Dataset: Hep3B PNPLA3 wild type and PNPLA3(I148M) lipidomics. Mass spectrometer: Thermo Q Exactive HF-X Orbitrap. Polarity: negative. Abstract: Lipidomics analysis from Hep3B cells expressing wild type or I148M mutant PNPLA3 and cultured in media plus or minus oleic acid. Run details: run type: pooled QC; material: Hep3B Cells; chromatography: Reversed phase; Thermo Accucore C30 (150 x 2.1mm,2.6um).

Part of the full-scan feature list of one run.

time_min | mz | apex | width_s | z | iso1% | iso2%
0.83 | 205.8392 | 3.7e6 | 4 | - | - | -
0.83 | 207.8363 | 3.6e6 | 4 | - | - | -
0.83 | 215.8681 | 5.1e5 | 4 | - | - | -
0.88 | 316.9476 | 5.7e5 | 5 | - | - | -
0.91 | 244.9079 | 4.2e5 | 10 | 1 | 11 | 97
0.95 | 411.1601 | 1.0e6 | 9 | 1 | 31 | 5
0.95 | 227.0710 | 6.0e5 | 7 | 1 | 14 | -
0.95 | 429.0799 | 4.9e5 | 5 | 1 | 26 | -
0.97 | 305.1182 | 1.6e6 | 8 | 1 | 21 | 2
0.97 | 242.1759 | 1.1e6 | 7 | 1 | 14 | -
0.97 | 517.2019 | 4.8e5 | 8 | 1 | 40 | 10
1.12 | 309.1707 | 6.4e5 | 10 | 1 | 17 | -
1.14 | 265.1479 | 1.6e6 | 6 | 1 | 13 | 5
1.14 | 293.1758 | 7.5e5 | 10 | 1 | 22 | 3
1.17 | 297.1528 | 6.7e5 | 6 | 1 | 19 | 5
1.20 | 242.0820 | 5.2e5 | 7 | 1 | 15 | -
1.23 | 282.0982 | 2.3e6 | 11 | 1 | 14 | 2
1.31 | 311.1686 | 1.2e6 | 10 | 1 | 19 | 5
1.51 | 309.1741 | 5.8e5 | 6 | 1 | 14 | -
1.59 | 555.2727 | 4.9e5 | 6 | 1 | 32 | 6
1.78 | 293.1794 | 4.5e5 | 7 | 1 | 16 | 5
1.81 | 325.1842 | 5.4e5 | 13 | 1 | 22 | -
1.88 | 538.3150 | 4.2e5 | 12 | 1 | 30 | 7
1.91 | 500.2784 | 6.1e5 | 7 | 1 | 29 | 5
2.21 | 509.2883 | 1.0e6 | 8 | 1 | 28 | 5
2.56 | 540.3306 | 1.4e7 | 9 | 1 | 28 | 5
2.56 | 480.3094 | 1.7e6 | 9 | 1 | 24 | 6
2.61 | 452.2780 | 6.8e6 | 6 | 1 | 23 | 4
2.70 | 573.3900 | 1.3e7 | 11 | 1 | 29 | 6
2.70 | 248.9601 | 2.9e6 | 26 | - | - | -
2.70 | 572.3838 | 8.4e5 | 11 | - | - | -
2.71 | 566.3461 | 3.4e6 | 12 | 1 | 33 | 6
2.71 | 513.3686 | 1.1e6 | 9 | 1 | 28 | -
2.73 | 226.9781 | 6.4e5 | 31 | - | - | -
2.74 | 485.3375 | 6.0e6 | 7 | 1 | 27 | 5
2.76 | 484.3313 | 4.1e5 | 7 | - | - | -
2.78 | 478.2937 | 4.6e6 | 7 | 1 | 26 | 3
3.19 | 554.3463 | 4.4e5 | 11 | 1 | 30 | 7
3.96 | 508.3404 | 1.3e6 | 12 | 1 | 27 | 6
3.98 | 568.3618 | 1.3e7 | 12 | 1 | 30 | 6
4.01 | 401.2906 | 5.0e5 | 6 | 1 | 21 | -
4.01 | 469.2780 | 4.0e5 | 14 | 1 | 21 | -
4.02 | 480.3093 | 1.1e7 | 7 | 1 | 26 | 4
4.02 | 248.9601 | 4.6e6 | 25 | 1 | 5 | -
4.05 | 594.3775 | 4.1e5 | 13 | 1 | 32 | 10
4.13 | 506.3249 | 3.9e5 | 9 | 1 | 30 | -
5.38 | 793.6292 | 9.7e5 | 19 | - | - | -
5.41 | 384.9352 | 7.4e5 | 20 | 1 | 10 | -
5.43 | 281.2486 | 2.6e6 | 10 | 1 | 21 | 2
5.43 | 725.6418 | 1.1e6 | 14 | 1 | 49 | 12
5.43 | 762.6006 | 9.8e5 | 19 | 1 | 60 | 20
5.43 | 859.5877 | 6.2e5 | 16 | 1 | 64 | 23
5.43 | 232.9863 | 4.2e5 | 23 | - | - | -
5.44 | 248.9602 | 7.2e6 | 18 | 1 | 5 | 1
5.44 | 813.5979 | 4.2e6 | 17 | 1 | 49 | 14
5.44 | 745.6105 | 3.1e6 | 13 | 1 | 53 | 13
5.44 | 226.9781 | 7.7e5 | 28 | - | - | -
5.44 | 794.6325 | 5.3e5 | 20 | - | - | -
5.90 | 465.3043 | 2.1e6 | 7 | 1 | 30 | 3
6.19 | 813.5981 | 1.0e6 | 28 | 1 | 52 | 16
6.72 | 492.3460 | 5.4e5 | 8 | 1 | 30 | -
7.09 | 762.6007 | 7.6e5 | 46 | 1 | 50 | 14
7.10 | 813.5980 | 2.9e6 | 10 | 1 | 48 | 14
7.10 | 745.6106 | 1.1e6 | 77 | 1 | 50 | 15
7.10 | 793.6292 | 8.9e5 | 10 | 1 | 47 | 14
7.10 | 384.9353 | 6.3e5 | 10 | 1 | 7 | -
7.10 | 859.5878 | 5.7e5 | 9 | 1 | 70 | 23
7.40 | 871.1845 | 4.5e5 | 6 | 1 | 69 | 58
7.46 | 865.5029 | 9.1e6 | 6 | 1 | 55 | 17
7.46 | 813.5979 | 2.5e6 | 7 | 1 | 54 | 17
7.46 | 226.9781 | 9.2e5 | 33 | 1 | 5 | -
7.46 | 793.6291 | 8.4e5 | 7 | 1 | 53 | 14
7.57 | 791.4874 | 1.3e6 | 12 | 1 | 50 | 15
7.73 | 841.5029 | 5.0e5 | 6 | 1 | 63 | -
7.83 | 867.5185 | 6.4e5 | 6 | 1 | 53 | 18
7.88 | 817.5030 | 1.1e6 | 8 | 1 | 53 | 14
8.03 | 776.4994 | 5.4e5 | 6 | 1 | 43 | 16
8.20 | 805.5035 | 4.4e5 | 8 | 1 | 51 | 15
8.26 | 867.5186 | 9.2e5 | 6 | 1 | 55 | 21
8.34 | 793.5031 | 6.4e5 | 9 | 1 | 54 | 16
8.38 | 381.3375 | 4.7e5 | 6 | 1 | 30 | -
8.49 | 769.5035 | 4.8e5 | 10 | 1 | 42 | 12
8.50 | 796.5140 | 1.1e6 | 14 | 1 | 53 | 14
8.50 | 945.2032 | 5.5e5 | 5 | 1 | 83 | 70
8.58 | 446.3765 | 7.5e5 | 8 | 1 | 33 | 7
8.60 | 708.4607 | 4.6e5 | 6 | 1 | 41 | 13
8.72 | 793.5028 | 3.6e6 | 7 | 1 | 53 | 16
8.75 | 549.4159 | 5.8e5 | 6 | 1 | 39 | -
8.76 | 248.9602 | 5.4e6 | 97 | 1 | 5 | -
8.76 | 734.4766 | 2.6e6 | 7 | 1 | 46 | 12
8.76 | 822.5290 | 2.0e6 | 21 | 1 | 43 | -
8.78 | 855.5030 | 1.2e6 | 5 | 1 | 57 | 16
8.81 | 769.5714 | 1.4e6 | 15 | 1 | 48 | 16
8.81 | 701.5843 | 5.2e5 | 14 | - | - | -
8.85 | 719.4875 | 1.0e6 | 11 | 1 | 40 | 11
8.88 | 745.6104 | 2.1e6 | 6 | 1 | 48 | 14
8.88 | 887.5059 | 9.2e5 | 11 | 1 | 59 | 18
8.88 | 725.6415 | 6.8e5 | 6 | 1 | 61 | 14
8.88 | 859.5878 | 4.1e5 | 14 | 1 | 50 | 22
8.90 | 819.5187 | 3.2e7 | 9 | 1 | 51 | 15
8.90 | 813.5979 | 5.2e6 | 14 | 1 | 49 | 14
8.90 | 881.5189 | 2.1e6 | 7 | 1 | 59 | 15
8.90 | 793.6290 | 1.6e6 | 16 | 1 | 50 | 14
8.93 | 719.5349 | 6.0e6 | 13 | 1 | 42 | 11
8.96 | 780.4825 | 6.8e5 | 8 | 1 | 50 | 14
9.05 | 745.5036 | 4.0e6 | 17 | 1 | 48 | 12
9.11 | 769.5714 | 8.1e5 | 30 | 1 | 51 | -
9.13 | 1151.7054 | 4.0e5 | 6 | 1 | 66 | 26
9.16 | 722.4983 | 7.5e6 | 14 | 1 | 43 | 11
9.16 | 845.5338 | 6.0e5 | 9 | 1 | 48 | 18
9.17 | 813.5383 | 4.7e5 | 11 | - | - | -
9.19 | 745.5504 | 1.4e7 | 11 | 1 | 46 | 11
9.19 | 795.5188 | 1.9e6 | 10 | 1 | 46 | -
9.19 | 685.5280 | 7.9e5 | 12 | 1 | 50 | 11
9.20 | 734.4768 | 2.7e6 | 7 | 1 | 45 | 13
9.25 | 778.5147 | 1.5e6 | 6 | 1 | 42 | 17
9.31 | 821.5341 | 1.5e6 | 10 | - | - | -
9.35 | 848.5449 | 2.1e6 | 18 | 1 | 54 | 18
9.37 | 881.5187 | 4.7e6 | 6 | 1 | 55 | 17
9.38 | 760.4923 | 5.7e6 | 8 | 1 | 49 | 15
9.38 | 771.5184 | 3.8e6 | 9 | 1 | 45 | 15
9.40 | 797.5342 | 4.6e5 | 10 | - | - | -
9.44 | 660.4612 | 7.5e5 | 8 | 1 | 43 | -
9.46 | 748.5140 | 1.2e7 | 21 | 1 | 45 | 11
9.46 | 798.5296 | 3.6e6 | 13 | 1 | 48 | -
9.49 | 907.5343 | 2.3e6 | 9 | 1 | 57 | 21
9.55 | 806.4981 | 5.5e6 | 8 | 1 | 59 | 18
9.56 | 564.4032 | 5.7e5 | 7 | 1 | 33 | -
9.58 | 710.4770 | 2.2e6 | 8 | 1 | 43 | 10
9.62 | 686.4767 | 1.7e6 | 7 | 1 | 41 | -
9.64 | 842.5163 | 4.2e5 | 19 | 1 | 40 | -
9.65 | 774.5294 | 9.9e6 | 28 | 1 | 47 | -
9.65 | 832.5138 | 3.6e6 | 9 | - | - | -
9.65 | 951.2344 | 3.2e6 | 6 | 1 | 84 | 70
9.65 | 223.0280 | 9.3e5 | 6 | - | - | -
9.65 | 1019.2218 | 8.2e5 | 11 | 1 | 76 | 70
9.65 | 239.0594 | 5.9e5 | 6 | - | - | -
9.65 | 313.0784 | 5.8e5 | 6 | 1 | 19 | 12
9.67 | 833.5180 | 3.2e6 | 11 | 1 | 36 | -
9.70 | 776.5358 | 1.2e6 | 29 | 1 | 21 | -
9.71 | 857.5187 | 2.2e7 | 6 | 1 | 49 | 16
9.71 | 925.5064 | 7.2e5 | 6 | 1 | 57 | 12
9.71 | 786.5067 | 6.7e5 | 9 | 1 | 49 | 17
9.73 | 1271.7470 | 1.1e6 | 9 | 1 | 71 | 29
9.74 | 736.4925 | 9.6e6 | 7 | 1 | 43 | 12
9.74 | 693.4715 | 4.0e5 | 7 | 1 | 45 | -
9.76 | 733.5504 | 6.7e6 | 13 | 1 | 45 | 10
9.76 | 759.5187 | 1.2e6 | 12 | 1 | 47 | 14
9.79 | 673.5280 | 4.5e5 | 11 | 1 | 40 | -
9.80 | 821.5343 | 1.7e6 | 11 | 1 | 62 | 19
9.80 | 797.5344 | 9.3e5 | 15 | - | - | -
9.83 | 883.5346 | 4.3e7 | 7 | 1 | 52 | 16
9.83 | 951.5217 | 1.3e6 | 7 | 1 | 53 | 18
9.83 | 762.6004 | 5.1e5 | 15 | 1 | 46 | -
9.92 | 782.4982 | 6.6e6 | 8 | 1 | 49 | 14
9.92 | 732.4827 | 4.6e6 | 10 | 1 | 40 | 10
9.92 | 719.4874 | 2.4e6 | 12 | 1 | 43 | -
9.92 | 801.5485 | 1.9e6 | 50 | 1 | 28 | -
9.92 | 909.5504 | 1.0e6 | 8 | 1 | 56 | 16
9.98 | 712.4927 | 2.2e6 | 8 | 1 | 45 | 13
10.00 | 736.5172 | 1.7e6 | 10 | 1 | 43 | 11
10.01 | 859.5346 | 1.6e6 | 8 | 1 | 48 | 17
10.03 | 808.5139 | 6.0e6 | 9 | 1 | 50 | 15
10.03 | 748.4880 | 4.3e5 | 4 | 1 | 45 | -
10.06 | 745.5034 | 1.7e6 | 20 | 1 | 48 | -
10.06 | 762.5054 | 7.3e5 | 8 | - | - | -
10.07 | 769.5032 | 6.2e5 | 6 | 1 | 40 | -
10.09 | 758.4982 | 2.4e6 | 12 | 1 | 44 | 13
10.09 | 892.5325 | 1.0e6 | 12 | 1 | 55 | 18
10.09 | 764.5232 | 7.1e5 | 12 | - | - | -
10.10 | 824.5454 | 3.3e7 | 13 | 1 | 50 | 15
10.12 | 1068.6688 | 4.7e6 | 8 | 1 | 62 | 22
10.15 | 762.5320 | 2.3e6 | 7 | 1 | 47 | -
10.16 | 721.5033 | 6.9e5 | 8 | - | - | -
10.18 | 795.5189 | 8.2e5 | 9 | 1 | 38 | -
10.19 | 850.5607 | 1.0e7 | 13 | 1 | 53 | 15
10.22 | 736.4928 | 3.0e7 | 7 | 1 | 45 | 11
10.24 | 828.5631 | 1.6e6 | 7 | 1 | 50 | 11
10.24 | 821.5344 | 1.3e6 | 7 | 1 | 52 | -
10.24 | 823.5494 | 7.7e5 | 10 | - | - | -
10.24 | 804.4800 | 7.6e5 | 8 | 1 | 49 | -
10.24 | 784.5137 | 7.0e5 | 9 | 1 | 47 | -
10.26 | 812.5458 | 8.9e5 | 15 | 1 | 52 | -
10.26 | 847.5496 | 7.5e5 | 9 | 1 | 57 | -
10.31 | 859.5346 | 2.8e6 | 6 | 1 | 54 | 14
10.31 | 830.4949 | 1.1e6 | 9 | 1 | 52 | -
10.31 | 731.6224 | 1.1e6 | 15 | - | - | -
10.32 | 762.5074 | 3.7e7 | 9 | 1 | 48 | 13
10.32 | 747.5189 | 8.2e6 | 11 | 1 | 46 | -
10.37 | 746.6098 | 2.0e6 | 20 | 1 | 42 | 12
10.38 | 883.5347 | 5.2e6 | 6 | 1 | 51 | -
10.38 | 554.4789 | 1.7e6 | 8 | 1 | 42 | 8
10.38 | 820.5139 | 6.5e5 | 9 | 1 | 58 | -
10.38 | 771.5188 | 5.3e5 | 11 | 1 | 49 | -
10.40 | 729.6158 | 7.9e6 | 16 | 1 | 50 | -
10.40 | 622.4665 | 2.1e6 | 7 | 1 | 42 | 7
10.40 | 724.4930 | 8.0e5 | 7 | 1 | 47 | 16
10.40 | 719.5868 | 5.0e5 | 14 | 1 | 52 | 41
10.41 | 797.6029 | 1.1e7 | 15 | 1 | 54 | 14
10.41 | 700.4928 | 6.5e5 | 7 | 1 | 43 | -
10.41 | 906.6163 | 5.5e5 | 8 | 1 | 63 | 25
10.43 | 885.5494 | 4.8e6 | 9 | 1 | 54 | 15
10.43 | 712.4928 | 1.0e6 | 9 | 1 | 44 | -
10.43 | 838.5613 | 8.6e5 | 18 | 1 | 56 | 16
10.43 | 847.5344 | 4.8e5 | 7 | - | - | -
10.43 | 843.5928 | 4.4e5 | 13 | 1 | 73 | 29
10.46 | 753.5423 | 7.9e5 | 8 | 1 | 42 | 12
10.46 | 726.6438 | 6.4e5 | 25 | - | - | -
10.46 | 909.5513 | 4.7e5 | 10 | 1 | 55 | -
10.47 | 709.6469 | 2.6e6 | 15 | 1 | 49 | 13
10.47 | 777.6341 | 2.3e6 | 14 | 1 | 49 | 14
10.47 | 383.3531 | 5.4e5 | 6 | 1 | 25 | -
10.49 | 841.5216 | 1.2e6 | 10 | 1 | 48 | 14
10.50 | 773.5344 | 5.3e7 | 12 | 1 | 49 | 14
10.50 | 788.5460 | 2.2e6 | 23 | 1 | 49 | -
10.52 | 784.5138 | 2.3e6 | 10 | 1 | 43 | 17
10.52 | 746.4983 | 7.0e5 | 10 | - | - | -
10.53 | 871.5348 | 3.3e6 | 6 | 1 | 54 | 17
10.53 | 750.5067 | 2.5e6 | 7 | 1 | 46 | 12
10.53 | 725.6421 | 9.9e5 | 29 | - | - | -
10.53 | 1476.1005 | 7.2e5 | 6 | 1 | 86 | 44
10.55 | 897.5507 | 6.5e5 | 7 | 1 | 49 | 22
10.59 | 747.5666 | 9.8e7 | 9 | 1 | 46 | 12
10.59 | 687.5437 | 6.2e6 | 9 | 1 | 40 | 10
10.59 | 815.5545 | 2.6e6 | 11 | 1 | 44 | 13
10.59 | 1450.1329 | 2.0e6 | 7 | 1 | 82 | 45
10.59 | 808.5119 | 1.4e6 | 8 | 1 | 51 | -
10.59 | 1443.1119 | 5.7e5 | 5 | 1 | 60 | 28
10.59 | 877.5241 | 4.0e5 | 10 | 1 | 44 | -
10.61 | 740.5473 | 1.5e7 | 7 | 1 | 45 | 12
10.61 | 739.5421 | 9.3e5 | 6 | - | - | -
10.62 | 648.4824 | 2.6e6 | 11 | 1 | 47 | 10
10.62 | 810.5287 | 8.6e5 | 10 | 1 | 51 | -
10.62 | 747.5974 | 8.5e5 | 12 | - | - | -
10.62 | 814.5601 | 7.3e5 | 12 | - | - | -
10.64 | 580.4947 | 3.3e6 | 8 | 1 | 39 | 10
10.68 | 1027.2528 | 1.7e6 | 13 | - | - | -
10.70 | 850.5608 | 1.8e7 | 11 | 1 | 53 | 16
10.70 | 777.6341 | 9.5e5 | 5 | 1 | 53 | -
10.70 | 918.5485 | 6.3e5 | 9 | 1 | 48 | 17
10.74 | 773.5343 | 1.2e7 | 7 | 1 | 50 | -
10.74 | 729.6158 | 6.6e6 | 10 | 1 | 48 | 12
10.74 | 248.9602 | 6.2e6 | 10 | - | - | -
10.74 | 745.6106 | 2.7e6 | 10 | - | - | -
10.74 | 659.5136 | 2.2e6 | 5 | 1 | 38 | 8
10.74 | 709.6471 | 1.2e6 | 11 | 1 | 51 | 11
10.74 | 747.6090 | 6.3e5 | 9 | - | - | -
10.74 | 796.5150 | 5.1e5 | 8 | - | - | -
10.75 | 799.5499 | 7.9e6 | 7 | 1 | 56 | -
10.75 | 782.6383 | 5.3e6 | 11 | 1 | 48 | 12
10.75 | 738.5087 | 1.6e6 | 6 | 1 | 44 | 14
10.75 | 733.5029 | 8.7e5 | 7 | 1 | 38 | 14
10.75 | 365.3425 | 5.4e5 | 5 | 1 | 29 | -
10.75 | 563.2281 | 5.3e5 | 6 | 1 | 43 | 54
10.75 | 505.3508 | 4.6e5 | 8 | - | - | -
10.75 | 747.5220 | 4.2e5 | 5 | 1 | 60 | -
10.77 | 726.5087 | 1.3e6 | 6 | 1 | 44 | 11
10.77 | 761.5311 | 6.0e5 | 7 | - | - | -
10.77 | 732.4975 | 5.3e5 | 5 | - | - | -
10.78 | 1025.2535 | 2.0e6 | 13 | 1 | 99 | -
10.78 | 1028.2528 | 1.1e6 | 13 | 1 | 56 | 24
10.78 | 712.4928 | 9.8e5 | 8 | 1 | 43 | 11
10.78 | 759.5187 | 9.6e5 | 6 | 1 | 47 | -
10.78 | 223.0281 | 6.1e5 | 12 | - | - | -
10.78 | 561.2276 | 4.6e5 | 7 | - | - | -
10.78 | 797.5332 | 4.5e5 | 6 | 1 | 45 | -
10.78 | 560.2282 | 4.2e5 | 6 | - | - | -
10.80 | 744.5640 | 7.6e6 | 5 | 1 | 46 | 12
10.80 | 698.5582 | 1.0e6 | 5 | 1 | 38 | 8
10.80 | 1456.0584 | 4.1e5 | 9 | 1 | 106 | 48
10.81 | 762.5084 | 7.7e7 | 10 | 1 | 48 | 13
10.81 | 876.5764 | 6.6e6 | 12 | 1 | 56 | 17
10.81 | 818.5178 | 9.0e5 | 12 | - | - | -
10.83 | 750.5298 | 3.4e7 | 14 | 1 | 44 | 12
10.83 | 812.5509 | 2.4e6 | 4 | 1 | 44 | -
10.83 | 690.5077 | 1.2e6 | 13 | 1 | 36 | 11
10.83 | 1468.0371 | 7.8e5 | 7 | 1 | 94 | 50
10.84 | 830.4959 | 1.6e6 | 9 | 1 | 45 | 16
10.84 | 793.6299 | 6.6e5 | 5 | - | - | -
10.84 | 648.4828 | 5.0e5 | 4 | - | - | -
10.85 | 859.5346 | 8.1e5 | 8 | 1 | 40 | -
10.85 | 1526.0221 | 4.7e5 | 6 | 1 | 97 | 49
10.85 | 819.5208 | 4.0e5 | 11 | - | - | -
10.89 | 1494.0537 | 1.2e6 | 7 | 1 | 94 | 42
10.91 | 773.5817 | 3.5e6 | 10 | 1 | 47 | 17
10.91 | 1482.0741 | 6.4e5 | 11 | 1 | 101 | 39
10.91 | 838.5601 | 4.2e5 | 11 | 1 | 57 | -
10.94 | 844.5325 | 2.2e6 | 20 | 1 | 56 | 16
10.94 | 856.5118 | 1.0e6 | 9 | 1 | 51 | -
10.94 | 662.4770 | 5.7e5 | 7 | 1 | 46 | -
10.94 | 782.8887 | 4.0e5 | 15 | - | - | -
10.96 | 788.5239 | 7.7e7 | 9 | 1 | 50 | 14
10.96 | 777.5487 | 6.4e7 | 19 | - | - | -
10.96 | 1520.0693 | 2.0e6 | 8 | 1 | 103 | 51
10.96 | 885.5506 | 1.4e6 | 10 | 1 | 57 | 16
10.96 | 1510.0970 | 1.1e6 | 15 | - | - | -
10.96 | 1578.0539 | 5.1e5 | 6 | 1 | 97 | 50
10.97 | 776.6289 | 1.0e6 | 18 | - | - | -
10.97 | 776.6530 | 4.1e5 | 15 | - | - | -
10.99 | 780.5575 | 7.0e5 | 19 | - | - | -
11.00 | 776.5454 | 1.4e8 | 19 | - | - | -
11.00 | 778.5515 | 1.7e7 | 19 | - | - | -
11.00 | 909.5492 | 5.7e6 | 5 | 1 | 56 | 19
11.00 | 716.5222 | 3.6e6 | 24 | 1 | 46 | -
11.00 | 720.4985 | 5.4e5 | 7 | 1 | 31 | -
11.02 | 1508.0904 | 2.2e6 | 16 | 1 | 98 | -
11.02 | 1511.1004 | 4.3e5 | 14 | - | - | -
11.05 | 1534.1056 | 1.2e6 | 17 | - | - | -
11.06 | 779.5543 | 3.3e6 | 19 | - | - | -
11.06 | 1558.1062 | 2.1e6 | 9 | 1 | 95 | 69
11.06 | 776.4614 | 9.7e5 | 20 | - | - | -
11.06 | 776.4782 | 6.6e5 | 10 | - | - | -
11.06 | 1608.1193 | 6.5e5 | 7 | 1 | 86 | 62
11.06 | 214.5069 | 4.4e5 | 18 | - | - | -
11.07 | 826.5610 | 7.1e7 | 10 | 1 | 52 | 14
11.07 | 894.5478 | 1.1e6 | 10 | 1 | 50 | -
11.07 | 746.5149 | 5.2e5 | 6 | - | - | -
11.09 | 1535.1091 | 1.2e6 | 14 | - | - | -
11.09 | 1584.1219 | 9.8e5 | 13 | 1 | 104 | -
11.13 | 688.4926 | 1.5e7 | 10 | 1 | 46 | 9
11.13 | 1536.1121 | 6.6e5 | 12 | - | - | -
11.18 | 852.5763 | 2.6e7 | 12 | 1 | 53 | 15
11.18 | 787.5505 | 7.6e5 | 12 | - | - | -
11.18 | 734.4977 | 6.7e5 | 10 | 1 | 42 | -
11.18 | 860.5464 | 6.2e5 | 8 | - | - | -
11.18 | 1586.1273 | 5.4e5 | 11 | - | - | -
11.21 | 834.5296 | 2.2e7 | 8 | 1 | 53 | 17
11.21 | 861.5501 | 1.8e7 | 7 | 1 | 52 | 14
11.21 | 920.5653 | 4.0e5 | 13 | 1 | 74 | -
11.22 | 840.5529 | 6.8e5 | 7 | 1 | 59 | -
11.23 | 714.5085 | 1.9e7 | 10 | 1 | 42 | -
11.23 | 749.5816 | 3.4e6 | 10 | 1 | 45 | 12
11.23 | 568.4946 | 1.8e6 | 7 | 1 | 37 | 9
11.23 | 806.4963 | 1.4e6 | 8 | 1 | 55 | 17
11.23 | 1470.0527 | 9.7e5 | 9 | 1 | 92 | 76
11.23 | 636.4830 | 7.6e5 | 6 | 1 | 30 | -
11.25 | 738.5087 | 1.2e8 | 7 | 1 | 47 | 13
11.25 | 1478.0228 | 1.1e6 | 5 | 1 | 86 | 45
11.26 | 1496.0688 | 1.8e6 | 10 | 1 | 87 | 53
11.26 | 879.5952 | 5.7e5 | 17 | - | - | -
11.26 | 1546.0837 | 5.3e5 | 10 | 1 | 113 | -
11.26 | 1455.0261 | 4.8e5 | 7 | - | - | -
11.26 | 738.1419 | 4.1e5 | 8 | - | - | -
11.28 | 1504.0374 | 1.1e6 | 6 | 1 | 91 | 60
11.28 | 870.5485 | 9.2e5 | 34 | - | - | -
11.31 | 760.5140 | 1.2e7 | 13 | 1 | 47 | 12
11.31 | 1625.0625 | 4.6e5 | 4 | 1 | 111 | -
11.32 | 802.5609 | 6.0e7 | 30 | 1 | 49 | 14
11.32 | 721.5031 | 3.3e6 | 6 | 1 | 49 | 12
11.32 | 768.5353 | 7.4e5 | 8 | - | - | -
11.34 | 231.9314 | 2.1e6 | 8 | - | - | -
11.34 | 764.6058 | 1.0e6 | 9 | - | - | -
11.34 | 833.5145 | 9.1e5 | 11 | - | - | -
11.34 | 214.5033 | 6.8e5 | 16 | - | - | -
11.34 | 877.9206 | 5.3e5 | 4 | - | - | -
11.34 | 770.7225 | 4.6e5 | 8 | - | - | -
11.34 | 758.3999 | 4.1e5 | 8 | - | - | -
11.35 | 885.5504 | 1.6e8 | 6 | 1 | 53 | 17
11.35 | 1522.0848 | 1.8e6 | 10 | 1 | 79 | 44
11.35 | 1643.1113 | 1.2e6 | 7 | 1 | 109 | 50
11.35 | 1772.1057 | 7.3e5 | 5 | 1 | 118 | 85
11.35 | 764.5897 | 7.3e5 | 8 | - | - | -
11.35 | 886.0384 | 5.8e5 | 5 | - | - | -
11.35 | 893.2812 | 4.8e5 | 5 | - | - | -
11.36 | 1651.0802 | 2.3e6 | 6 | 1 | 109 | 52
11.36 | 1530.0537 | 1.8e6 | 8 | 1 | 103 | 47
11.36 | 953.5374 | 1.3e6 | 6 | 1 | 51 | -
11.36 | 848.5444 | 5.1e5 | 15 | - | - | -
11.36 | 1634.0726 | 4.0e5 | 4 | - | - | -
11.38 | 764.5240 | 1.5e8 | 10 | 1 | 48 | 12
11.38 | 832.5112 | 2.0e6 | 11 | - | - | -
11.38 | 764.1317 | 5.3e5 | 8 | 3 | 129 | -
11.38 | 1525.0939 | 4.0e5 | 10 | - | - | -
11.39 | 747.5190 | 2.8e7 | 10 | 1 | 43 | 12
11.39 | 311.1687 | 3.9e5 | 16 | - | - | -
11.42 | 911.5659 | 3.0e6 | 12 | 1 | 53 | 18
11.44 | 786.5296 | 8.9e6 | 11 | 1 | 47 | -
11.44 | 1548.0977 | 4.5e5 | 17 | 1 | 83 | -
11.47 | 790.5390 | 1.2e7 | 8 | 1 | 51 | 13
11.47 | 896.5636 | 6.2e5 | 18 | - | - | -
11.47 | 871.5519 | 5.0e5 | 13 | 1 | 37 | -
11.48 | 828.5764 | 2.4e7 | 15 | 1 | 51 | 14
11.48 | 782.4959 | 6.2e5 | 9 | 1 | 44 | 15
11.50 | 714.5085 | 2.4e7 | 10 | 1 | 46 | -
11.54 | 861.5500 | 1.5e6 | 7 | 1 | 58 | 20
11.54 | 761.5800 | 1.3e6 | 13 | 1 | 44 | 12
11.57 | 773.5343 | 1.1e7 | 8 | 1 | 44 | 12
11.58 | 810.5297 | 2.4e7 | 9 | 1 | 49 | 14
11.60 | 740.5244 | 3.9e7 | 10 | 1 | 47 | 13
11.60 | 808.5114 | 1.0e6 | 10 | 1 | 53 | -
11.64 | 746.5138 | 3.3e6 | 8 | - | - | -
11.66 | 836.5447 | 8.2e6 | 9 | 1 | 52 | 15
11.66 | 726.5083 | 5.2e5 | 7 | 1 | 47 | -
11.67 | 840.5771 | 5.5e5 | 15 | 1 | 48 | -
11.70 | 764.5468 | 5.6e6 | 10 | 1 | 46 | 13
11.70 | 797.5359 | 1.3e6 | 8 | 1 | 50 | 14
11.73 | 772.5293 | 1.3e6 | 10 | - | - | -
11.73 | 873.5502 | 8.0e5 | 7 | 1 | 39 | -
11.74 | 824.5456 | 6.4e5 | 14 | 1 | 47 | -
11.76 | 797.6049 | 3.8e7 | 12 | 1 | 48 | 13
